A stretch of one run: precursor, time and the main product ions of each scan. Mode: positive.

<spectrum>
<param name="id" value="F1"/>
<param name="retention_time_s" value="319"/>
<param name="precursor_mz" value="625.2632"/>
<peak_mz>123.0052 134.1021 173.0919 177.0867 177.1132 193.0872 220.9322 249.0793 252.0910 289.1360 289.1834 290.2199 305.1868 306.1959 323.1184 353.1637 398.1107 446.2451 450.8436 459.6631 476.1634 490.2057 511.3141 549.2638 565.2819 568.8382 621.9061 623.2271</peak_mz>
<ab>584 764 750 611 778 625 889 736 736 736 805 653 695 723 834 736 639 708 889 611 681 778 847 639 1000 681 625 667</ab>
</spectrum>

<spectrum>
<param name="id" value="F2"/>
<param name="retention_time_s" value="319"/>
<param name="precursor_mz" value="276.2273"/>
<peak_mz>105.0683 119.0904 122.0931 126.9722 129.0708 133.0992 146.1085 152.9453 157.0967 158.1011 158.9281 159.9281 173.0919 176.1134 183.0445 185.9342 189.8871 190.1347 191.1432 192.1702 200.9080 204.1517 206.1634 206.9471 207.1733 212.9652 234.2241 234.9290</peak_mz>
<ab>435 452 504 383 400 461 461 522 565 557 374 435 435 383 391 548 452 1000 461 409 478 574 391 400 583 417 530 530</ab>
</spectrum>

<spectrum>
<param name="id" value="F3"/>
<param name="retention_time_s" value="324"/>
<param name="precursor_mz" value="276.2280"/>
<peak_mz>91.0624 99.9857 105.0656 107.0948 109.0873 109.1040 114.1266 115.9618 119.0842 129.0734 133.1050 142.1571 145.1002 149.1226 150.1266 160.9873 192.1766 192.9135 193.9736 206.1868 206.9190 209.0515 216.9779 217.1945 234.1844 234.2210 235.2237 236.2319</peak_mz>
<ab>93 117 95 83 113 100 76 88 98 76 112 86 107 78 95 100 201 83 135 81 117 90 85 86 71 1000 311 108</ab>
</spectrum>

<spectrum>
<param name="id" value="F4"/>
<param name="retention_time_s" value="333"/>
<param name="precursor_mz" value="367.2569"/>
<peak_mz>54.9503 97.1075 98.9755 101.9556 156.1719 160.9266 170.1073 175.1196 190.9476 195.1867 195.8852 197.2023 198.2021 199.1071 201.1370 210.1780 222.1264 230.9626 235.0701 242.1527 247.1675 247.9315 249.1018 281.2578 282.2636 282.2978 283.1544 283.2215</peak_mz>
<ab>79 69 68 64 76 84 90 71 65 73 66 1000 70 70 69 80 79 70 70 82 97 66 81 748 111 78 69 87</ab>
</spectrum>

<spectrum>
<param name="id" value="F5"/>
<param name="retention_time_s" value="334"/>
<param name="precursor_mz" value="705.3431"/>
<peak_mz>207.0249 209.0342 214.0213 267.1388 269.0255 321.2544 335.2182 347.0130 358.0132 366.8866 381.7601 384.9866 419.2399 437.1938 437.4154 438.1970 471.6889 472.9000 475.8909 537.9709 578.0181 608.9968 637.3620 637.3719 638.3421 639.6567 666.5393 698.6234</peak_mz>
<ab>395 429 388 313 306 395 347 354 388 374 340 320 442 748 415 510 429 395 401 367 320 422 680 1000 333 320 313 313</ab>
</spectrum>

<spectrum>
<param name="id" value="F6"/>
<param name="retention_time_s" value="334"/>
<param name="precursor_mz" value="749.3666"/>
<peak_mz>117.0902 134.0955 145.1026 173.0818 202.0016 205.1364 218.0991 231.9285 301.8728 332.3022 336.2209 359.0570 371.2336 399.0493 437.1947 439.1923 441.2614 486.9427 492.1519 495.0612 495.8320 498.0680 509.2966 554.1827 563.1625 583.9375 599.1554 682.7653</peak_mz>
<ab>482 562 455 393 438 393 518 527 366 482 384 420 446 491 1000 357 536 411 536 402 366 429 366 411 571 375 420 491</ab>
</spectrum>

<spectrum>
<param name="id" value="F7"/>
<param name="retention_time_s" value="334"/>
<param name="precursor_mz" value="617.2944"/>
<peak_mz>109.0270 110.9325 128.0782 149.1288 150.0245 151.0550 189.0849 195.0616 259.1072 261.0328 319.6548 335.2109 339.2310 348.0778 365.2150 377.1777 418.8488 422.3221 428.5122 437.1973 440.2461 455.8107 473.1034 480.1987 480.2597 511.0947 522.9233 551.1837</peak_mz>
<ab>725 725 696 652 739 942 623 623 652 594 957 710 884 739 666 725 826 609 1000 696 681 696 826 594 927 754 739 652</ab>
</spectrum>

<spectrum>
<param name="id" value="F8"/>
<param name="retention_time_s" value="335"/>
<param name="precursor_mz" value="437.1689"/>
<peak_mz>107.0844 133.1154 159.9836 164.9861 198.0105 199.9897 225.9002 228.0951 248.1633 251.0938 253.0813 259.1037 262.1463 268.7446 270.8465 282.1036 289.1398 303.1213 304.1277 315.1940 319.2774 321.1116 325.1217 331.8994 357.1887 381.7092 398.4012 418.3395</peak_mz>
<ab>483 431 543 431 690 535 612 612 440 440 431 664 561 448 526 483 465 1000 500 638 500 448 440 474 457 448 483 595</ab>
</spectrum>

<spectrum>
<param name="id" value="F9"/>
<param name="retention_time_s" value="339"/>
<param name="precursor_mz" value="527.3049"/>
<peak_mz>135.0839 137.0571 161.0531 182.9590 184.0725 191.0166 221.0869 223.1007 227.0988 264.8606 270.1107 271.0863 278.2766 288.9104 295.0348 295.9791 297.1100 303.0015 303.1606 335.2187 349.2973 373.1539 399.0777 424.8992 450.3552 474.3863 509.3211 525.3213</peak_mz>
<ab>773 627 560 560 680 693 600 666 573 680 613 640 573 640 693 573 733 720 693 613 587 613 760 826 613 787 666 1000</ab>
</spectrum>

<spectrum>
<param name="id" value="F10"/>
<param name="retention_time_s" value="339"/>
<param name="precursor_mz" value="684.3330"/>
<peak_mz>107.9639 202.1237 297.0039 298.1806 323.1306 344.2056 370.1999 382.1927 410.2131 411.2315 443.1080 450.2204 479.2278 533.1868 546.2939 547.2935 549.2429 555.2198 567.7827 611.3124 623.4136 643.3398 643.4752 644.3437 645.3469 646.3628 682.0825 682.2105</peak_mz>
<ab>71 61 56 58 74 74 52 53 91 53 71 64 55 52 98 55 61 60 59 57 57 1000 64 420 235 83 62 57</ab>
</spectrum>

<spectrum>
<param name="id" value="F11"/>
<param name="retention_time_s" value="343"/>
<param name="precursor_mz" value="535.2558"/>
<peak_mz>101.0293 110.9744 137.1291 163.0745 178.1240 193.1622 202.9842 231.0926 235.0484 255.0863 255.1149 287.0826 303.9301 323.0974 338.0479 349.1143 357.1662 369.1198 396.8734 403.1105 412.2723 432.1988 515.3234 516.3359 532.2453 532.8132 533.2377 533.2880</peak_mz>
<ab>776 698 790 763 763 632 895 671 605 684 605 619 658 658 763 698 632 803 1000 605 882 619 605 868 974 737 842 658</ab>
</spectrum>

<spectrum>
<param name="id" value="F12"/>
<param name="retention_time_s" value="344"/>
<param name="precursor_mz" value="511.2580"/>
<peak_mz>128.0668 133.1039 153.1337 156.1132 158.9658 161.1335 185.0075 191.1069 216.0783 230.9080 234.2334 241.1872 245.0816 283.1073 302.8899 307.1303 310.0705 341.2019 373.2299 379.1899 383.9755 389.2522 426.2348 443.0982 465.2703 473.2718 487.3024 507.6805</peak_mz>
<ab>666 646 697 616 505 505 525 697 495 626 808 535 646 616 586 646 535 505 596 556 495 576 1000 495 586 556 596 515</ab>
</spectrum>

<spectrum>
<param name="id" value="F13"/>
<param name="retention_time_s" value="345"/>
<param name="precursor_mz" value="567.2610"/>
<peak_mz>111.1172 133.0858 137.0617 145.1003 147.1172 181.0875 203.1008 232.9330 236.0629 249.1045 273.8983 295.2364 321.2083 340.8938 349.0665 350.1382 376.0504 409.2035 410.9688 431.2608 447.2497 463.7956 465.2621 506.3148 507.2709 508.2662 527.2242 561.1011</peak_mz>
<ab>103 97 159 101 112 101 181 101 110 108 110 101 106 151 114 106 103 106 108 121 528 118 159 118 1000 218 106 101</ab>
</spectrum>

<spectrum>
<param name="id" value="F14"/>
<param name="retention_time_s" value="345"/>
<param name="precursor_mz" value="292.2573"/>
<peak_mz>95.0845 105.0694 122.0825 123.0785 135.1208 141.0677 145.0428 145.9935 151.1065 160.0897 160.1149 162.1206 164.1236 171.1135 177.0634 178.0792 181.0902 194.9340 195.0285 199.9395 207.0594 222.0347 229.0937 239.0567 249.1774 250.0547 251.1038 259.0402</peak_mz>
<ab>430 490 500 520 650 1000 550 480 660 520 440 460 410 580 400 730 440 610 710 510 470 390 480 430 610 540 660 630</ab>
</spectrum>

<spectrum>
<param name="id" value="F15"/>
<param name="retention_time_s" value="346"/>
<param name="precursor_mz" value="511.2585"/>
<peak_mz>133.1111 139.0094 143.0912 175.1118 185.0421 193.0850 200.0830 202.1405 202.9675 221.1134 226.9518 252.0571 271.1976 279.1703 282.1342 297.1545 301.1612 327.2321 337.9094 344.9182 351.1743 359.8611 371.1612 410.7146 420.9903 434.4407 439.0114 489.1855</peak_mz>
<ab>756 695 780 695 1000 695 768 866 914 744 829 634 927 744 634 646 914 634 707 719 939 756 707 646 707 634 671 756</ab>
</spectrum>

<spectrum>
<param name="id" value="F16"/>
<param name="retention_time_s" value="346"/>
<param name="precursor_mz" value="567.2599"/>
<peak_mz>97.0998 140.0697 163.1486 169.0889 177.0900 187.1063 208.0659 267.1977 276.1438 285.1711 293.1372 298.1400 336.2323 338.1070 366.2583 367.1959 430.1251 432.9860 447.2457 448.1995 448.2796 450.2453 465.2627 497.7445 497.7800 507.2737 508.2809 512.2343</peak_mz>
<ab>250 209 201 225 205 213 197 254 283 316 201 254 258 201 225 270 209 258 279 283 205 238 209 258 258 1000 545 233</ab>
</spectrum>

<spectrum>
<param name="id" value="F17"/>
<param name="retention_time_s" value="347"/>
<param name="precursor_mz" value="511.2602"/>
<peak_mz>107.0517 125.0959 147.1162 162.1333 163.1536 183.0319 190.0551 213.1344 235.1434 249.1492 259.0787 294.1603 326.1459 330.1367 351.1035 361.3994 364.2349 373.1231 381.1698 382.1262 393.2034 409.8762 432.2368 440.8190 473.7449 474.3688 495.3409 496.2626</peak_mz>
<ab>802 1000 710 645 592 776 579 750 645 592 684 776 776 592 737 921 645 842 710 631 763 684 618 698 723 684 631 658</ab>
</spectrum>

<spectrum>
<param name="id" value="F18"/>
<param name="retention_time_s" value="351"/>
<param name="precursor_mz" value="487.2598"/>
<peak_mz>107.0844 109.1087 125.0978 131.0888 135.0396 137.0941 138.0581 147.1154 163.0770 164.0831 173.1000 175.0720 189.0908 211.1484 213.0856 227.1102 228.1131 229.1332 231.1348 242.1215 243.1374 257.1501 258.1723 281.1517 358.1747 425.2675 433.6520 458.7084</peak_mz>
<ab>686 686 733 686 837 640 849 640 628 640 697 697 1000 640 733 674 640 651 628 686 733 744 640 988 640 640 640 663</ab>
</spectrum>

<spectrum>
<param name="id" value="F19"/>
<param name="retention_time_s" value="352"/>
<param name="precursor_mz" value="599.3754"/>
<peak_mz>109.1011 121.1007 123.0760 133.1001 143.0847 157.1054 159.0812 165.0927 167.1072 181.1192 187.1514 196.1230 207.1377 209.1491 221.1536 234.1427 237.1588 261.1548 263.1902 269.1860 311.1952 312.2182 343.2158 365.2479 481.8307 507.3387 508.3532 509.3552</peak_mz>
<ab>409 331 399 438 282 344 273 399 513 302 562 315 360 360 1000 237 266 299 412 263 292 273 250 377 240 763 237 451</ab>
</spectrum>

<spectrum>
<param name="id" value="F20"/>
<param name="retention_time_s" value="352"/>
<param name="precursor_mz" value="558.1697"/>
<peak_mz>141.1502 146.0942 166.1770 256.1012 259.1262 264.9637 273.9703 320.1849 329.2760 349.0490 349.2332 351.9050 353.8752 361.1172 389.1758 391.9487 410.1494 412.1348 453.1587 458.8833 471.2176 480.7000 489.2903 496.1508 499.2142 513.2833 534.7856 556.3723</peak_mz>
<ab>757 716 743 784 1000 648 608 689 689 594 662 730 770 716 730 594 608 864 703 689 675 837 662 662 594 662 757 648</ab>
</spectrum>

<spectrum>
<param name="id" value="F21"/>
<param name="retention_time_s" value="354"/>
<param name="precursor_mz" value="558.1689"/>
<peak_mz>110.0706 138.0276 144.0804 151.1060 153.1286 179.0653 192.9987 193.0817 205.0818 211.0788 263.1975 275.1637 277.1480 321.0861 325.7244 354.9688 359.2098 365.2865 367.3587 380.1783 392.9259 402.0437 407.2079 411.2298 421.2708 513.0855 518.5172 541.3078</peak_mz>
<ab>583 536 500 524 666 595 488 500 583 619 643 595 833 869 893 583 714 547 1000 976 583 595 583 666 560 643 774 560</ab>
</spectrum>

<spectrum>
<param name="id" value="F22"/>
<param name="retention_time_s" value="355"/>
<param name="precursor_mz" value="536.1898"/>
<peak_mz>144.0447 157.0743 182.1465 182.1787 211.0338 212.0311 215.1696 216.1370 219.0404 224.0297 228.1822 246.1077 253.7814 269.1949 270.0201 271.0251 272.0150 273.0100 290.0677 315.1974 327.0716 328.0746 366.2231 404.0057 414.1734 495.2023 524.2479 533.8331</peak_mz>
<ab>146 198 230 161 274 142 149 163 158 642 137 181 144 135 1000 423 251 149 153 156 270 137 142 140 146 137 212 144</ab>
</spectrum>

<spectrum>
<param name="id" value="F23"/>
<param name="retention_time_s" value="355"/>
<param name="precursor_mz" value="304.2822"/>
<peak_mz>91.0528 92.0582 109.0996 111.0162 111.0456 116.0651 136.1194 148.0685 158.1087 159.0335 161.1057 175.1062 180.9050 185.0859 194.9391 200.1022 201.1368 211.1252 211.9501 212.2375 224.1507 233.0813 238.1529 246.8795 247.1592 251.0937 253.1003 259.1150</peak_mz>
<ab>291 206 311 160 190 167 206 180 193 163 216 212 170 206 167 177 173 167 216 1000 160 177 180 186 242 160 190 163</ab>
</spectrum>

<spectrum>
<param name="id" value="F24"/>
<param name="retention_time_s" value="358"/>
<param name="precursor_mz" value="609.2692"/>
<peak_mz>137.0572 142.9342 144.0762 159.1193 184.0779 217.1307 241.1724 269.1925 321.2621 338.9604 352.7090 368.1539 374.2081 430.2202 440.2469 457.2871 476.1262 479.7592 489.2597 510.5648 549.2859 550.2903 568.2977 569.7284 570.7597 572.2679 580.1934 588.7335</peak_mz>
<ab>122 117 175 119 113 122 126 146 119 133 115 119 142 122 119 122 148 146 204 153 1000 504 115 131 146 124 117 137</ab>
</spectrum>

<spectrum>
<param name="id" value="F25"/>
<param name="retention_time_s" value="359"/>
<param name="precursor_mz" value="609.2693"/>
<peak_mz>128.1052 192.9024 239.1795 257.0036 263.9056 288.9201 297.0204 309.1603 321.8825 324.0822 324.1502 347.9702 378.6866 430.8719 441.3200 442.3240 464.1853 478.2121 490.3566 527.3334 535.3201 549.2812 549.4516 550.2952 552.2822 589.7277 594.1432 607.3835</peak_mz>
<ab>309 215 313 245 240 292 305 335 228 348 236 215 288 236 240 232 228 219 240 240 232 1000 232 571 223 223 249 249</ab>
</spectrum>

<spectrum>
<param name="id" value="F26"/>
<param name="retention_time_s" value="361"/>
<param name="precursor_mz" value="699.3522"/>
<peak_mz>92.9424 110.0704 156.1001 182.1303 213.1106 226.9542 261.1289 278.1497 362.2489 417.2531 441.2524 507.4964 541.3358 544.8328 575.3696 586.3629 589.4561 597.1102 597.3428 597.4215 598.3521 602.7550 616.8051 633.8549 646.9491 656.2100 690.3890 697.4497</peak_mz>
<ab>156 150 193 165 168 177 196 171 150 171 147 165 183 162 220 171 187 150 1000 180 306 162 156 223 187 171 162 183</ab>
</spectrum>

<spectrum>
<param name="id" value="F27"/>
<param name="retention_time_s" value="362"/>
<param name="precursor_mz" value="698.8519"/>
<peak_mz>156.1008 261.1227 291.1772 323.1832 357.2075 361.2246 379.2675 399.2080 401.1787 410.2018 439.3234 445.2499 486.8720 507.2592 520.3366 524.2982 529.3458 552.4221 571.3276 578.0033 583.2543 597.3481 598.3564 601.7033 632.3681 679.4147 680.4837 690.4043</peak_mz>
<ab>192 123 137 109 164 107 127 238 164 127 107 127 116 130 113 116 118 144 132 109 164 1000 394 111 111 141 137 137</ab>
</spectrum>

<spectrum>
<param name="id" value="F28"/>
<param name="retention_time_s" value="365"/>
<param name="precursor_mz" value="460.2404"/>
<peak_mz>109.0635 136.9308 141.0862 169.0927 197.0703 201.0565 202.0237 206.1686 230.9046 233.1098 234.1000 246.1125 251.1943 296.8824 318.2429 340.2235 340.2939 341.2260 342.2233 350.7480 354.2603 357.1683 400.2436 401.2488 402.2442 403.2575 403.3574 424.3111</peak_mz>
<ab>69 75 72 69 72 85 71 74 72 163 72 68 69 88 73 512 72 90 69 69 74 115 1000 405 163 126 76 84</ab>
</spectrum>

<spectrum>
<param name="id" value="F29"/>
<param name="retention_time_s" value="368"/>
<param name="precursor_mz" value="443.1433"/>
<peak_mz>109.1026 123.0130 135.1183 137.0569 159.0437 176.9997 201.1637 203.1090 227.1381 241.1237 243.1375 245.1501 255.1359 256.1389 258.1310 273.1476 283.1326 284.1381 297.1397 301.1401 302.1505 319.1542 320.1548 323.1307 341.1333 383.1468 384.1492 401.1555</peak_mz>
<ab>113 74 88 70 95 92 103 74 133 90 87 216 359 78 73 224 256 82 99 210 78 196 79 94 115 1000 200 80</ab>
</spectrum>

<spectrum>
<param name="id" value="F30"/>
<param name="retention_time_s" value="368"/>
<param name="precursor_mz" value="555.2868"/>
<peak_mz>117.0901 137.0941 158.9684 161.1160 177.0307 209.0427 219.1378 233.0894 234.0876 237.0696 239.1364 244.0765 289.1522 290.1568 291.1581 291.1893 291.2657 294.1701 307.1633 308.1630 331.1929 350.8867 366.9856 373.2224 391.1809 409.2151 421.0837 456.8692</peak_mz>
<ab>61 70 68 54 62 56 65 311 66 65 59 72 1000 244 93 61 66 64 205 64 57 64 67 62 57 66 65 59</ab>
</spectrum>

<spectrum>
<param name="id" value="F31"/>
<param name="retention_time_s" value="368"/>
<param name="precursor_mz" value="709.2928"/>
<peak_mz>143.0315 204.1428 209.0715 239.1333 250.1645 289.1586 330.8996 352.0806 356.2266 362.2051 383.1414 384.1396 393.2659 400.1830 439.2319 441.3031 443.1658 443.2310 444.1726 445.1687 508.8429 547.3821 564.4052 579.2482 586.2914 688.4138 700.9712 709.2840</peak_mz>
<ab>42 39 43 38 41 69 49 34 34 39 63 39 35 38 45 43 1000 60 242 130 39 45 46 36 38 37 35 35</ab>
</spectrum>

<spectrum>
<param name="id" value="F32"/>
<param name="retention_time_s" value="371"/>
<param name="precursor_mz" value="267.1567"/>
<peak_mz>94.0625 95.0533 97.9880 98.9852 100.9873 119.0840 129.0710 131.0736 141.0749 142.0740 145.1049 152.0716 155.0904 165.0699 167.0866 168.0370 170.1072 178.0788 179.0833 180.0976 181.1032 194.1037 195.0114 195.0698 203.0664 210.9114 245.0692 245.1378</peak_mz>
<ab>65 91 65 1000 181 86 124 103 105 116 196 87 97 167 160 32 70 82 55 127 133 95 84 112 97 86 80 95</ab>
</spectrum>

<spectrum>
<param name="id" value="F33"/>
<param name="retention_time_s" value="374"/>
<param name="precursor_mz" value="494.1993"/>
<peak_mz>110.0716 143.0239 145.0235 159.0036 191.1429 249.1395 285.0262 295.1917 298.0503 307.9927 309.2094 317.2043 321.1974 337.1157 338.2130 355.6599 374.1858 376.1805 377.1816 408.1250 410.1377 419.1585 434.2076 435.2077 436.2051 437.2115 467.2734 492.2447</peak_mz>
<ab>109 298 105 141 128 132 122 110 132 105 105 120 145 122 110 110 432 138 151 118 109 109 1000 240 514 221 141 116</ab>
</spectrum>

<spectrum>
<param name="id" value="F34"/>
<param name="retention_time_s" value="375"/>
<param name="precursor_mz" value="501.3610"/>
<peak_mz>98.0945 104.1082 109.1060 115.0405 121.0642 123.0806 124.9755 155.1004 158.0639 161.0604 175.1591 211.0243 243.1354 254.1973 275.1379 289.1874 293.2016 310.3056 326.6704 331.1677 341.8790 346.6683 357.6819 383.8667 424.7591 445.2625 484.3770 498.3968</peak_mz>
<ab>625 671 671 580 671 637 693 568 637 625 557 648 637 637 637 773 784 602 739 637 568 682 705 614 648 1000 614 648</ab>
</spectrum>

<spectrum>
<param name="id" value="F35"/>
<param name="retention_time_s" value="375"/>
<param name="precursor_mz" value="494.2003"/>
<peak_mz>115.0305 143.0265 161.0971 210.1929 262.1425 267.0781 276.1558 279.0778 338.2089 339.2083 374.1846 375.1882 376.1781 398.2299 399.2249 412.2257 414.2239 434.2069 435.2098 436.2025 437.2096</peak_mz>
<ab>32 56 29 30 27 53 34 20 122 45 156 57 31 39 23 33 21 1000 239 382 92</ab>
</spectrum>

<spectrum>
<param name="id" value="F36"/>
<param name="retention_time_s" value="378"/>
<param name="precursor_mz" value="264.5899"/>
<peak_mz>98.9841 112.9642 115.0295 127.0978 139.1099 147.0530 168.0444 176.9543 188.0474 197.1151 202.8875 206.1091 220.9411 226.9090 231.1013 232.1583 243.1410 259.0873 262.1298 262.1556 262.1814</peak_mz>
<ab>1000 199 175 206 192 196 172 155 165 79 72 165 103 161 103 155 189 151 148 189 182</ab>
</spectrum>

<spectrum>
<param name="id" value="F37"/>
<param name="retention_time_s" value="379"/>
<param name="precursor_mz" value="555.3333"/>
<peak_mz>121.0971 131.1163 143.0269 149.1289 151.0746 157.0847 173.0034 201.1597 209.1695 231.1019 277.1686 289.1469 319.1711 335.2329 338.2055 367.2184 380.3323 407.2691 414.1984 454.6559 475.2444 477.2565 491.3885 493.0752 493.3448 495.3491 513.3515 552.2388</peak_mz>
<ab>279 269 259 279 343 273 269 303 358 338 323 273 273 279 333 273 303 303 259 283 254 279 279 313 293 1000 348 273</ab>
</spectrum>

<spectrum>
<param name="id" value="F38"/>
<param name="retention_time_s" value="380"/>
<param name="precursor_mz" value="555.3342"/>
<peak_mz>109.0666 143.1103 157.0873 165.0836 176.0322 182.0341 218.0876 219.1764 223.1274 233.1031 252.1993 253.1103 260.0983 267.1196 272.1390 306.7195 343.1795 347.0393 365.7404 371.8460 373.2806 374.0693 385.2213 403.2910 491.0977 495.3443 496.3416 552.2547</peak_mz>
<ab>326 388 320 382 303 399 365 337 348 410 337 348 354 315 365 393 337 315 337 371 315 371 331 348 337 1000 674 309</ab>
</spectrum>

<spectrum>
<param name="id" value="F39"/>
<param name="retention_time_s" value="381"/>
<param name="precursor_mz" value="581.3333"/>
<peak_mz>105.0720 111.1256 124.0829 125.0892 131.0845 139.0399 154.0787 177.1615 182.0502 194.9923 216.1873 221.0957 225.1266 246.2363 263.1596 271.1321 277.1555 280.2287 285.1206 290.1497 295.0963 326.9118 360.8585 369.0669 405.8008 443.2625 445.2256 475.3055</peak_mz>
<ab>775 663 762 663 775 738 700 738 700 625 800 675 638 1000 688 925 650 688 775 800 850 675 638 725 650 663 663 675</ab>
</spectrum>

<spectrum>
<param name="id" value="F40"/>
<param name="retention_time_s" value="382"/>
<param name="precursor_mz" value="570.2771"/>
<peak_mz>105.0696 117.9920 124.1181 137.0648 171.0976 177.1403 186.1407 193.1207 215.0326 225.1232 271.1545 290.1390 295.2872 297.1780 303.1876 341.1616 353.2737 390.2563 397.1748 407.2719 444.4189 449.2639 538.5293 559.8139 567.3099 567.8190 568.3304 568.3977</peak_mz>
<ab>862 724 660 724 649 670 596 596 607 713 575 660 585 596 585 628 585 585 607 745 660 819 862 702 1000 628 787 713</ab>
</spectrum>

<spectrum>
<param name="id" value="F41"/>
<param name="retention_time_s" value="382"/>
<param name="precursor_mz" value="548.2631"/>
<peak_mz>105.0696 204.1086 225.1232 233.1757 253.1511 260.2455 260.9234 266.2059 280.9316 293.7844 376.2079 390.2445 401.2426 423.3777 461.8040 485.1216 489.9156 491.1586 498.3076 501.2351 518.2142 531.3487 536.3839 545.2142 545.2929 545.3059 545.7890 546.4836</peak_mz>
<ab>612 602 520 541 673 653 643 704 786 571 581 561 571 745 622 520 530 571 602 683 551 551 724 1000 581 541 551 571</ab>
</spectrum>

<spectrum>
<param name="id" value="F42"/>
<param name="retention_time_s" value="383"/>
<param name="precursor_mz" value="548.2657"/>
<peak_mz>105.0694 133.0878 166.0871 175.1483 177.1107 193.1178 245.1314 251.1379 276.1982 279.1597 333.2021 337.0604 361.2198 363.1409 375.1932 379.1820 450.3962 451.7784 468.8357 493.1805 511.3235 523.2504 527.2322 533.3734 545.3067 545.3235 545.7943 546.2925</peak_mz>
<ab>691 679 666 827 617 654 827 741 642 617 790 741 642 592 679 716 592 654 605 778 790 1000 642 605 630 605 790 691</ab>
</spectrum>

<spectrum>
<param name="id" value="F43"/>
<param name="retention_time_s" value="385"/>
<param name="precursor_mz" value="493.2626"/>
<peak_mz>105.0692 133.0879 145.0987 147.0845 165.1702 173.0817 175.0356 183.0582 183.1363 204.0687 217.0105 218.0090 219.0261 219.1238 221.0398 231.1379 239.2342 284.1329 293.1877 295.2000 296.2077 297.2171 313.2642 357.2488 434.2022 436.1880 473.2228 491.2493</peak_mz>
<ab>307 133 190 141 119 121 123 157 127 149 1000 135 622 135 188 119 186 129 164 495 278 391 190 123 164 213 123 313</ab>
</spectrum>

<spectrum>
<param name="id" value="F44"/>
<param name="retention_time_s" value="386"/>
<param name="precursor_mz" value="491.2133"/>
<peak_mz>95.0864 105.0701 113.0638 123.1148 147.0411 165.0474 207.1478 217.0101 219.0253 220.0264 227.0892 239.0469 239.2368 257.2491 293.1833 295.2021 296.2043 297.2192 298.2210 313.1021 313.2730 343.1603 347.1795 348.0626 384.2173 420.1732 448.2575 470.4358</peak_mz>
<ab>283 177 130 108 117 132 108 811 1000 226 117 117 299 110 176 802 325 515 153 118 574 117 110 108 129 110 111 113</ab>
</spectrum>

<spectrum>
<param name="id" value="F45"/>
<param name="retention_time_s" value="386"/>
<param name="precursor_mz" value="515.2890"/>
<peak_mz>105.0859 107.9683 109.1128 147.0266 156.0346 176.1537 177.0445 194.1225 203.0559 221.0449 240.0079 255.1370 259.0804 266.1441 269.1917 275.1451 276.1519 278.1677 291.9145 357.1322 398.1628 418.1807 447.0616 461.5472 482.2414 512.3404 512.8233 513.3528</peak_mz>
<ab>262 262 229 254 404 211 207 200 240 189 229 196 1000 236 211 229 200 215 251 204 193 218 233 193 251 563 229 345</ab>
</spectrum>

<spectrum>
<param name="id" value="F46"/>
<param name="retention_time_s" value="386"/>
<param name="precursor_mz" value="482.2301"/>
<peak_mz>105.0704 107.0885 109.0997 177.1637 208.1314 231.1651 259.1453 274.1547 277.1516 301.1502 322.1214 349.2779 355.1641 356.4405 372.2480 386.1468 387.1447 391.0940 391.2082 413.2627 433.1879 439.1147 442.8971 468.0991 479.7589 480.2617 480.3344 480.3808</peak_mz>
<ab>709 349 314 337 296 366 418 378 343 314 331 331 331 325 1000 360 314 331 331 314 331 337 395 413 395 308 407 308</ab>
</spectrum>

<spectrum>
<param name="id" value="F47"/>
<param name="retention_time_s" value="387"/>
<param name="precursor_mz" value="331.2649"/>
<peak_mz>91.0563 101.9497 104.1050 106.0410 109.0271 109.0975 110.1062 117.0666 119.0907 129.0893 139.0798 141.0677 142.0694 151.0795 153.0207 155.0807 155.9817 159.0790 161.1338 168.0837 179.1081 184.0912 191.1155 203.1461 227.1496 240.2711 258.9953 288.9305</peak_mz>
<ab>123 131 123 136 149 133 128 126 133 161 118 133 126 138 164 133 144 123 131 128 133 161 149 131 118 1000 156 126</ab>
</spectrum>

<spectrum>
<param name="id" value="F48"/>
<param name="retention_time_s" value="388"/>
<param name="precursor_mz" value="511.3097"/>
<peak_mz>137.1316 138.0889 147.0269 169.0087 177.1746 194.1277 197.0514 215.1497 227.0957 238.0165 257.2303 269.1903 275.1513 281.2223 313.2732 326.9369 356.1143 358.1189 387.1454 396.1369 427.7651 428.7185 433.2012 445.2549 464.8676 468.2421 503.2964 508.8165</peak_mz>
<ab>363 1000 405 375 339 822 411 387 351 726 423 500 387 363 357 411 423 369 363 339 655 357 351 429 339 482 339 423</ab>
</spectrum>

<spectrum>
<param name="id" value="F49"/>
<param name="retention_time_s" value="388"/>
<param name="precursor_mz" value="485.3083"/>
<peak_mz>372.2516 373.2543 374.2580</peak_mz>
<ab>1000 263 29</ab>
</spectrum>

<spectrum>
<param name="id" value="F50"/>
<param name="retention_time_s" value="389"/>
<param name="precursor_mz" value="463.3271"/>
<peak_mz>109.1010 110.0992 132.1018 138.0910 139.0932 149.1302 150.1124 156.1041 183.1151 184.0940 191.0578 195.1709 209.1293 214.1146 219.1734 232.1470 238.1427 239.1305 249.1711 251.1907 252.1752 270.1760 277.1522 290.2141 303.0637 377.1703 382.9474 404.2946</peak_mz>
<ab>148 163 209 1000 349 169 166 169 233 163 148 166 151 186 186 151 262 198 192 288 273 172 189 157 183 192 160 198</ab>
</spectrum>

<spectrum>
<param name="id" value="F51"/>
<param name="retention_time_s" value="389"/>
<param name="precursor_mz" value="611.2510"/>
<peak_mz>132.9894 165.9285 195.0340 281.1790 291.1030 293.2257 297.1579 317.2046 326.9333 337.1013 345.1632 346.1635 367.2185 391.2562 421.2966 444.6924 465.2176 507.1256 509.0815 537.0994 538.2579 539.2601 550.3005 552.2820 566.2808 567.3030 568.3058 609.2799</peak_mz>
<ab>451 418 533 484 533 541 459 476 467 426 935 762 459 459 443 508 549 435 574 525 598 443 443 451 533 1000 582 656</ab>
</spectrum>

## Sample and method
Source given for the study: Scleractinia
Instrument: maXis
Preparation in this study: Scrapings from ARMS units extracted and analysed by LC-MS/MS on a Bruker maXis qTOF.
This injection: method: maXis qTOF LC-MS; material: ARMS unit scrapings; setting: coral reef with pH gradient, Papua New Guinea
Study: Papua New Guinea pH gradient ARMS
Accession: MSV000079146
